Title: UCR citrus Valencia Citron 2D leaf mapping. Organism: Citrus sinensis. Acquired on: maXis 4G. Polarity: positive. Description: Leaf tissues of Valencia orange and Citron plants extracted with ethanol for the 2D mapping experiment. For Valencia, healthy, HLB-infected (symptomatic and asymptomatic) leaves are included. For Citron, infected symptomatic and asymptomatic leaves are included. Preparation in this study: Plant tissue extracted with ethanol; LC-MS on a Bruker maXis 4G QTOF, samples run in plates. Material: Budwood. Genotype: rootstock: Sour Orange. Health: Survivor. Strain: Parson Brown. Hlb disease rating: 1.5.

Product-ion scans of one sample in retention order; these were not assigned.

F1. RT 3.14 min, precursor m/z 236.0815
77.0373:6 79.0538:22 93.0690:43 98.9744:9 105.0687:7 120.1141:5 121.1024:86 124.9919:22 133.0940:6 143.0027:22 149.0960:100 158.9962:13 159.0332:7 161.0097:18 177.0018:31 178.9930:8 179.0254:20 184.0521:14 185.0115:5 186.0130:4 195.0865:8 198.9308:8 203.0222:82 206.9573:11 210.9760:11 212.0168:8 215.0332:9 219.1002:10 221.0253:36 222.0329:7 229.0487:13 229.0760:22 233.0084:7 233.0334:10 236.0815:24

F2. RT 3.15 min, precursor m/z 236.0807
93.0665:16 98.9743:20 121.1026:43 123.0756:7 124.9911:28 125.0742:6 125.9950:11 131.0689:8 132.9695:11 134.9967:9 136.0101:9 142.9833:16 143.0029:22 149.0943:100 150.1009:9 158.9939:6 160.9849:11 161.0084:12 180.0277:8 185.0161:8 203.0206:70 203.0820:4 203.9828:8 204.0180:8 206.9784:11 212.7497:11 212.9594:17 219.0664:7 221.0327:36 222.0245:5 226.0413:13 231.9367:7

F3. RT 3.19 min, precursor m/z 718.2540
131.0507:4 132.0544:3 134.0335:4 137.0618:24 146.0486:4 147.0426:4 149.0679:4 151.0378:12 153.0944:4 163.0786:13 167.0720:7 177.0544:15 181.0500:7 181.0887:5 191.0698:59 192.0792:4 195.0666:7 209.0802:100 223.0449:8 229.0811:4 263.0842:5 264.0918:6 267.1011:5 307.0954:6 326.0968:4 330.0945:9 355.1100:4 385.1256:4 387.1432:80 388.1458:15 417.1590:9 489.1616:4 547.1926:7 668.0854:4 715.1664:4 716.3328:6

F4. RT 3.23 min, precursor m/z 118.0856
117.1030:9 118.0629:14 118.0869:100 118.1204:9

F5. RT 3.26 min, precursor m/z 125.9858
78.9931:9 84.9585:100 102.9713:26 102.9902:15

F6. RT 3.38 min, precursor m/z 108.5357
87.0044:19 89.5297:9 96.0169:11 97.5141:5 98.5124:100 99.0121:10 100.2996:4

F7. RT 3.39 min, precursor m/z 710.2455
102.0574:13 151.0839:18 153.0528:89 154.0611:20 177.0589:24 177.0906:15 207.0672:22 219.0925:14 243.0959:20 251.0605:21 265.0746:16 279.0672:21 284.0290:13 293.0824:17 322.0843:15 337.1081:25 345.0582:14 353.0986:24 354.1051:15 365.1046:25 383.1325:20 385.1323:16 467.8262:16 468.1320:83 469.1451:14 498.1422:16 499.9853:14 500.1614:100 501.1596:48 530.0997:15 530.1691:74 531.1830:19 539.6622:17 589.0870:16 707.1904:17 707.2719:28

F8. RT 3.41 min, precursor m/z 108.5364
87.0050:35 92.8533:11 96.0091:24 97.5144:13 98.5123:100

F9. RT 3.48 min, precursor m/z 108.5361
87.0030:35 97.0155:5 97.5139:13 98.5120:100 99.0150:11

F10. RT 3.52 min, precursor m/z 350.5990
116.9837:7 124.9923:5 151.0425:5 177.0077:11 179.0219:9 201.0521:9 203.0205:16 205.0694:5 209.0494:5 221.0337:7 221.0511:8 233.0575:6 237.0878:10 243.0582:6 263.0528:13 265.0835:17 272.0624:36 278.0609:8 281.0673:28 287.0659:10 290.0869:8 292.0684:6 293.0774:14 294.0862:10 301.9120:5 307.0997:11 315.0794:100 316.0812:5 321.9146:6 322.0853:5 324.0906:17 325.1067:34 326.0996:8 330.0839:8 336.0927:6 337.1097:19

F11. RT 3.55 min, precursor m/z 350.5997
83.0484:6 116.9849:5 137.0614:10 152.9897:7 158.9975:12 175.0780:6 201.0525:13 202.0092:7 203.0229:9 209.0444:10 219.0450:6 221.0325:10 230.0683:6 231.0981:6 236.0769:6 242.9270:5 250.0727:8 263.0445:12 272.0602:27 273.0609:11 278.0737:6 281.0654:38 287.2663:5 293.0791:12 295.1536:5 298.1239:6 299.0863:8 305.0389:10 305.0896:9 307.0930:12 308.1238:8 315.0780:100 321.0798:7 324.0850:31 325.1062:18 326.1171:8

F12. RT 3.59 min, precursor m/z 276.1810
99.9882:6 123.0439:6 129.0588:13 134.9991:13 145.1128:10 151.0143:8 163.0480:10 186.0883:8 189.0563:10 194.9099:8 198.9233:8 204.0760:19 207.0683:6 210.9465:7 216.9079:10 216.9413:31 221.0783:16 229.9946:10 230.0511:8 231.0933:9 233.0630:12 234.9499:100 236.9374:7 243.0537:8 244.0748:11 252.9592:24 253.0842:4 257.9585:25 265.9666:10 266.0734:14 268.1331:9 268.9346:16 270.9252:16 274.1403:13

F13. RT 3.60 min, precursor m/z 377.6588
190.0704:2 205.0824:2 210.0794:3 215.0759:2 222.0837:1 243.0993:1 250.1138:2 257.0540:1 258.1054:3 265.1041:2 268.0754:2 268.1035:3 271.1139:1 277.1205:2 280.0974:2 283.0579:2 296.0894:2 298.0992:1 305.0833:1 305.1248:1 313.0915:1 333.6541:4 339.1080:1 345.1480:1 345.6570:3 346.0811:2 348.1636:2 348.6526:2 353.6513:9 354.1463:3 360.1488:2 362.1567:2 362.6539:12 368.6530:17 369.1533:9 377.6586:100

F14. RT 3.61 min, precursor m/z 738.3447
150.0914:2 200.0650:2 223.0763:2 251.0912:2 266.0674:2 273.0602:2 282.1386:2 303.1506:2 312.2489:2 335.1484:2 368.6535:2 377.6579:17 378.0872:3 378.1649:4 378.6569:3 495.1557:3 621.3577:2 680.3344:2 690.3115:3 692.3500:3 693.3454:2 699.5082:2 708.3410:3 709.3555:3 710.3655:2 711.3437:2 715.2282:2 719.3671:2 720.3405:4 721.3384:3 723.2103:2 735.3348:10 735.8453:5 736.3651:11 736.8326:2 738.3434:100

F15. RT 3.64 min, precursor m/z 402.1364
99.0446:12 105.0374:18 127.0412:17 131.0447:12 151.0408:12 161.0108:20 163.1119:13 184.0593:13 190.0505:14 196.0976:12 203.0232:23 215.0246:15 221.0395:17 224.0586:21 235.0712:56 241.0831:16 262.9199:14 269.0880:66 278.0896:43 279.0438:18 289.0172:15 289.0865:24 298.0890:100 299.1089:16 314.1042:12 332.0815:20 335.1448:22 337.0949:13 342.0903:12 345.2487:13 347.0739:14 350.1089:21 358.0270:12 368.1898:18 383.0982:15 391.1405:14

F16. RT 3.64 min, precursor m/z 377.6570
93.0668:31 124.0508:41 145.0487:38 182.0679:37 195.0240:44 203.0729:44 217.0935:37 234.8702:41 237.0583:35 244.0764:38 255.0430:46 264.0243:47 273.1491:32 276.1195:53 290.9034:34 294.1425:65 295.0952:35 308.9095:46 313.0793:38 322.8680:34 322.9604:50 327.3820:49 330.3986:44 333.6503:41 334.8332:49 336.6512:53 348.1250:34 348.6529:47 354.1029:56 356.9151:32 357.8881:37 360.1445:44 361.1596:34 362.4256:47 363.1590:100 366.8632:34

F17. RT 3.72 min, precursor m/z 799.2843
137.0603:100 167.0683:43 177.0538:18 201.0559:25 207.0653:28 213.0535:36 215.0724:18 219.0663:18 245.0850:25 267.1091:15 293.1126:17 305.0792:27 315.1183:18 320.0689:15 325.0841:15 327.1129:15 327.8538:15 334.0854:18 335.0897:29 337.1092:26 339.1240:23 351.1234:38 353.1065:45 355.1198:47 367.1180:62 369.1197:16 419.1493:21 455.1516:16 467.1707:15 501.1094:16 515.1714:35 515.7623:19 533.1833:79 534.1749:42 546.1739:15 799.2817:24

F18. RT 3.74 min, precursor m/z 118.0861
115.5006:6 118.0856:100

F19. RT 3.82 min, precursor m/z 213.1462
83.0491:7 84.9605:13 105.0328:6 120.9811:9 125.9837:7 133.9802:8 138.9617:5 142.9669:5 143.9989:10 161.9972:8 164.0074:4 170.0446:6 177.0501:8 178.0578:3 182.0431:9 184.9205:8 189.0465:4 195.0126:4 200.0561:7 203.0174:4 203.0849:9 206.9811:8 207.0475:4 213.1454:100

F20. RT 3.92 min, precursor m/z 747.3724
220.1186:5 283.0867:5 305.1422:5 315.1432:5 358.0395:5 368.6743:7 369.6743:6 374.6698:13 375.1734:10 375.2043:5 383.6747:100 384.1303:7 384.1787:48 384.6736:6 385.6672:7 425.2047:5 455.9137:5 467.2068:7 496.2179:7 557.2896:9 579.2798:6 598.0673:5 601.0155:4 609.2935:11 693.3748:4 704.3650:8 720.3695:10 721.3675:5 722.3814:30 722.4366:7 723.3814:11 732.3704:32 733.3817:6 734.3691:8 736.3291:5 747.3741:61

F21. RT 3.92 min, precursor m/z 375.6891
121.0778:7 130.0654:100 131.0697:25 156.0525:8 163.0656:7 170.0610:23 172.0596:9 177.0941:7 182.2208:8 194.0785:7 216.0682:9 218.1642:8 233.0983:8 235.9044:10 236.0827:11 237.0865:9 243.1008:11 260.0952:9 262.1012:9 266.0889:15 266.1182:7 279.1532:11 283.1117:8 286.1012:9 288.1265:10 308.9131:8 312.1159:19 313.1910:8 324.1225:8 342.1096:8 353.1214:11 353.7065:9 356.8849:9 362.3985:10 364.0824:9 370.1857:7

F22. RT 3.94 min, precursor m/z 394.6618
99.0459:5 115.0753:4 129.0687:4 130.0632:4 133.0975:4 137.0573:3 145.0967:3 185.0855:4 224.1066:8 229.1181:5 229.1599:4 233.0678:5 235.1006:6 244.1050:5 249.1166:10 251.0958:7 252.1144:5 260.1152:4 270.1388:22 277.1132:4 279.1436:100 280.1310:4 288.1467:8 289.0750:3 292.1339:5 300.1085:5 301.1233:4 303.1195:4 322.1422:6 323.1448:6 331.6512:4 335.1546:4 369.1508:7 371.8846:4 378.1609:6 383.1571:14

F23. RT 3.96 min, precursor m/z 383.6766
130.0657:3 131.0706:3 155.1047:3 159.0354:3 191.0775:3 193.0641:4 218.0974:4 231.0173:4 233.0755:3 234.1107:3 239.1044:3 241.0900:3 242.0815:3 250.9138:3 267.1697:3 275.0674:5 278.1220:3 279.1476:5 281.1153:3 283.0994:3 303.0892:3 304.1242:3 313.1617:3 334.3815:3 337.1063:3 345.9503:3 354.6655:3 366.1679:3 368.6603:4 369.6829:5 370.1879:5 370.6956:3 374.6798:6 375.1716:7 381.1273:4 383.6760:100

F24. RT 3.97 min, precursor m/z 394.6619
87.0093:6 99.0451:9 131.0838:7 178.9838:6 183.1177:8 185.1286:7 195.1143:5 198.0641:5 213.1621:6 215.0551:5 215.1016:8 219.0713:6 222.1080:7 223.1008:8 224.1064:8 229.0863:5 232.0821:6 234.1061:8 237.0949:6 249.1141:17 251.1073:10 257.1456:6 258.1216:15 265.1411:8 270.1376:27 279.1018:7 279.1453:100 288.1427:10 311.1299:5 313.1371:9 314.1388:5 322.1431:30 327.1581:7 349.0638:6 383.1619:6 383.6570:13

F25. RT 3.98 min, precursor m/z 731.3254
153.0548:6 167.0674:5 219.1232:4 273.0789:4 369.1448:6 376.1544:26 377.1505:6 393.2308:4 451.2876:4 474.2352:5 502.2255:4 505.2935:9 506.2947:6 523.3054:29 524.3160:6 583.3218:14 584.3322:12 609.3245:4 617.2860:4 627.3146:4 642.3192:5 643.3566:4 644.3538:5 669.3101:4 687.3433:15 688.3409:7 700.4244:5 707.3337:6 710.3481:5 713.3198:16 714.3583:6 728.2540:4 728.3103:4 728.3921:24 729.3916:9 731.3266:100

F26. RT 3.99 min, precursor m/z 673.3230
123.0835:12 131.0893:19 133.1026:20 143.0831:17 157.1028:25 159.1151:15 169.0997:29 170.1037:12 171.1129:11 183.1167:15 195.1163:13 205.1229:19 209.1302:20 223.1518:12 251.1453:15 281.1939:11 283.1734:19 291.1802:18 323.1983:12 325.2185:97 326.2249:23 337.0995:13 338.1118:12 393.2417:14 405.2438:18 429.2312:21 447.2906:11 465.3057:70 466.3086:44 483.3097:15 533.2335:100 534.2451:35 569.3104:25 601.2706:20 655.3152:14 673.3221:30

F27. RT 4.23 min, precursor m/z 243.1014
112.0506:14 115.0508:11 116.0624:8 128.0652:11 131.0531:29 132.0509:7 141.0732:7 143.0462:10 145.0696:20 152.0423:9 155.0590:9 159.0478:13 167.0293:11 168.0617:11 168.9982:13 169.0839:7 173.0557:8 174.0988:6 183.0806:10 185.0568:8 187.0333:7 188.0444:8 188.7786:9 189.0545:42 190.0580:6 197.0240:7 200.0142:9 200.0733:7 201.0465:29 201.0820:8 213.0512:8 215.0758:8 225.9876:9 227.0643:7 227.9391:7 243.0987:100

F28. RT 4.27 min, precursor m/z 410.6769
127.0374:4 130.0614:19 147.0219:3 147.9782:4 169.0594:4 170.0556:6 171.0647:4 179.1142:5 187.0207:5 191.0245:4 211.1012:5 227.0215:4 235.0667:5 239.0533:7 244.0979:6 245.0191:4 249.1667:4 250.9579:4 283.0810:4 284.1094:5 293.8810:4 295.1076:7 303.1072:4 326.0742:4 327.0941:4 339.0911:4 346.1486:4 351.1427:4 357.1656:5 369.8906:8 378.8623:4 388.8921:5 396.0966:5 396.1401:5 402.9604:9 410.6791:100

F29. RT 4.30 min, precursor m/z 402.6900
130.0636:11 165.0673:2 186.0651:2 193.0350:2 207.0338:2 219.0436:2 237.0260:2 247.1347:2 252.0957:3 288.1150:3 289.1362:2 295.2097:3 299.1014:2 311.1467:2 316.0322:2 321.8875:2 331.1433:3 332.1525:4 338.1615:6 338.8911:2 339.1634:2 340.6710:2 347.1746:2 353.6665:3 360.1549:3 361.0978:2 367.1745:2 371.1197:3 373.6833:2 374.8957:2 382.0214:4 388.4733:2 388.6799:3 389.6980:3 396.1957:3 402.6907:100

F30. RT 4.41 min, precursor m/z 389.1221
98.9724:5 134.9959:5 163.0712:4 169.0135:9 198.0853:8 240.9037:6 255.0957:7 273.8809:6 284.1177:6 288.1273:5 289.0960:5 294.1092:10 306.1090:8 315.1177:23 321.1080:6 330.0456:5 331.0900:6 333.1335:5 336.1370:6 341.0599:9 343.0432:7 345.1256:12 345.2145:10 354.1331:6 354.9738:5 356.0969:7 356.7031:6 359.0774:53 360.0828:5 360.8552:5 363.0611:5 368.8878:6 374.0535:9 374.0972:18 375.1172:6 389.1173:100

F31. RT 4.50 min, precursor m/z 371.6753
143.0465:13 145.0202:16 169.0250:16 177.0519:14 178.0736:11 199.0517:13 214.7891:15 216.9733:11 230.1174:31 234.1151:14 254.0593:13 259.1025:13 284.1539:11 287.0815:12 299.0538:11 299.9040:13 300.0507:14 308.9132:17 312.1029:15 315.0791:20 327.1649:11 328.1540:16 329.1013:16 331.6514:11 340.6580:27 341.6675:18 342.1185:12 343.0753:54 344.0842:25 345.0941:12 349.6807:18 350.1581:17 356.1141:11 357.0965:25 358.1145:11 371.6753:100

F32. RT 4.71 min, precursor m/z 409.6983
130.0655:8 131.0679:2 170.0605:1 208.1190:1 250.0667:1 324.6661:1 330.1635:1 330.6648:1 339.1635:1 345.1719:1 345.6676:1 360.1814:1 360.6807:1 361.1832:1 367.1865:1 367.6873:1 374.1808:1 374.6839:1 388.8967:1 395.7018:2 396.2050:2 396.7023:1 400.7001:1 402.6985:1 409.6978:100

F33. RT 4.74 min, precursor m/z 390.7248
86.0733:9 86.0954:100 87.1018:8 115.0817:6 125.0696:7 130.0671:20 159.0906:20 188.0922:7 199.0293:6 200.1000:11 211.1476:11 217.8981:7 249.1592:9 256.1451:22 265.0435:10 272.1746:6 278.1390:7 281.1284:7 281.1799:8 284.1393:34 285.2011:7 290.8454:7 300.1775:10 312.0100:9 316.8567:9 320.1948:14 320.6911:7 331.8499:7 334.1812:12 341.1623:8 349.1303:10 354.1683:11 359.0239:6 360.8566:9 381.9691:6

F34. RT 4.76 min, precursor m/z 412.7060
130.0655:12 131.0648:2 144.0826:2 170.0593:2 277.1501:3 281.0947:2 287.1301:2 292.9058:2 344.1442:2 345.6648:3 360.1781:2 360.6786:3 367.6904:3 368.8934:2 370.8837:3 386.8800:3 388.8836:3 396.1986:5 396.7020:3 402.7084:4 409.6860:6 410.1545:7 410.1986:100 410.7004:42 411.1998:14 412.7104:11

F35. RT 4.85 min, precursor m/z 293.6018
99.0786:13 119.0840:10 121.0460:11 121.0604:16 134.0090:11 147.0928:20 171.0604:15 175.0778:16 175.1234:26 181.0043:11 181.1570:14 190.0637:12 191.0637:11 200.1260:15 205.0862:18 208.0741:14 220.0744:14 234.9470:13 237.0764:15 247.9903:10 249.2648:17 251.0368:15 251.0703:30 252.0638:21 252.1538:47 253.1609:11 266.1591:14 267.0678:14 269.0799:17 273.0998:15 273.2302:12 275.2573:10 282.0923:100 282.2106:20 284.7526:17 291.0958:18

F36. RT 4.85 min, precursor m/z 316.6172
123.0443:7 149.0596:22 159.1191:8 161.0532:4 169.0379:5 172.0649:9 177.0689:7 177.1525:5 192.0928:8 197.0954:6 199.0671:6 205.0312:4 211.0181:6 213.0423:6 216.0862:9 229.0916:5 230.0884:6 232.0891:4 241.7366:7 251.0947:6 260.1025:11 260.9204:4 266.8568:6 269.0991:5 270.0859:5 273.0910:7 273.3222:4 282.0932:100 283.0934:11 285.0982:9 291.0997:8 294.1003:27 296.0984:5 301.1265:6 304.0936:5 305.1147:14

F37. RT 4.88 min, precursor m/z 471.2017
90.0249:18 95.0137:13 145.0985:16 153.0659:12 161.0556:27 177.1174:12 180.0945:15 185.1018:12 197.0939:17 213.1210:14 219.0169:13 229.0885:12 233.0961:13 233.8928:12 259.0651:12 274.9531:15 280.1861:14 281.0961:12 299.1309:29 309.0317:17 321.0857:15 334.9825:12 344.3610:14 351.8692:14 365.1818:14 371.0588:15 373.8522:13 404.8419:17 407.1836:18 408.1855:13 425.1987:31 425.8288:17 436.8436:13 437.0717:14 443.0071:15 471.1951:100

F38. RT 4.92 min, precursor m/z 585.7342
130.0660:21 132.0803:3 135.1201:5 159.0932:3 160.0900:3 170.0599:5 188.0702:7 229.0827:3 234.0460:4 276.0933:3 288.0918:5 289.0918:5 309.1571:3 310.0778:3 369.1341:3 390.1488:3 396.1102:5 421.6850:3 432.0941:4 443.6888:3 457.1300:5 469.1946:3 478.6831:4 493.1899:5 494.1259:4 497.3192:3 501.8173:3 504.1213:3 514.2263:3 514.7300:3 521.2078:4 534.9999:3 541.2433:3 565.1531:5 579.2583:5 585.7330:100

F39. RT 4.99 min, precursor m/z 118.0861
114.0220:12 118.0849:100

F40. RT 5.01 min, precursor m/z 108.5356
87.0033:52 92.0477:12 96.0119:24 97.5121:9 98.5125:100
